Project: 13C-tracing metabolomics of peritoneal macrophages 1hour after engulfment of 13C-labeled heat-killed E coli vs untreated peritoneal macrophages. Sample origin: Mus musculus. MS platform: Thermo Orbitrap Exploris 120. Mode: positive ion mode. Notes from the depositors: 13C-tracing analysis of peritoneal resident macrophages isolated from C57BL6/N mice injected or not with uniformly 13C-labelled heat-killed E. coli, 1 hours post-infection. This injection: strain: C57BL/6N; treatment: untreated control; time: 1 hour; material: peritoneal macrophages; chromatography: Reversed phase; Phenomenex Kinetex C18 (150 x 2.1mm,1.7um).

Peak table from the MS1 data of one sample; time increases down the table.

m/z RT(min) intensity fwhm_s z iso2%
134.071 1.88 1.7e5 1 - -
371.264 1.88 1.0e5 8 2 -
279.120 1.88 9.9e4 3 - -
387.199 1.88 7.5e4 2 - -
274.165 1.88 6.9e4 2 - -
325.162 1.88 6.9e4 10 - -
125.096 1.88 6.3e4 5 - -
98.014 1.88 4.1e5 26 - -
331.209 1.88 3.4e5 2 1 -
309.227 1.88 2.5e5 2 - -
310.162 1.88 1.2e5 4 - -
107.071 1.88 1.1e5 2 - -
279.156 1.88 1.1e5 5 - -
200.996 1.88 8.3e4 14 - -
383.168 1.88 6.2e4 5 - -
127.112 1.89 1.2e6 2 1 -
145.122 1.89 4.1e5 2 - -
524.299 1.89 2.9e5 6 1 -
365.193 1.89 1.2e5 9 - -
546.354 1.89 1.1e5 7 - -
413.266 1.89 8.7e4 8 - -
181.988 1.89 8.6e4 15 - -
172.206 1.89 8.2e4 1 - -
478.293 1.89 6.3e4 2 - -
163.133 1.89 6.3e5 2 - -
227.128 1.89 7.9e4 6 - -
360.274 1.89 7.1e4 1 - -
315.264 1.89 7.1e4 1 - -
309.131 1.89 6.3e4 4 - -
177.127 1.89 6.2e4 2 - -
527.297 1.89 5.7e4 2 - -
110.522 1.90 8.1e5 16 - -
212.165 1.90 1.7e5 2 - -
229.141 1.90 1.7e5 4 - -
230.175 1.90 1.3e5 2 - -
411.304 1.90 1.2e5 4 - -
313.237 1.90 1.2e5 3 - -
331.248 1.90 1.1e5 2 - -
527.318 1.90 9.4e4 11 - -
353.157 1.90 9.2e4 3 - -
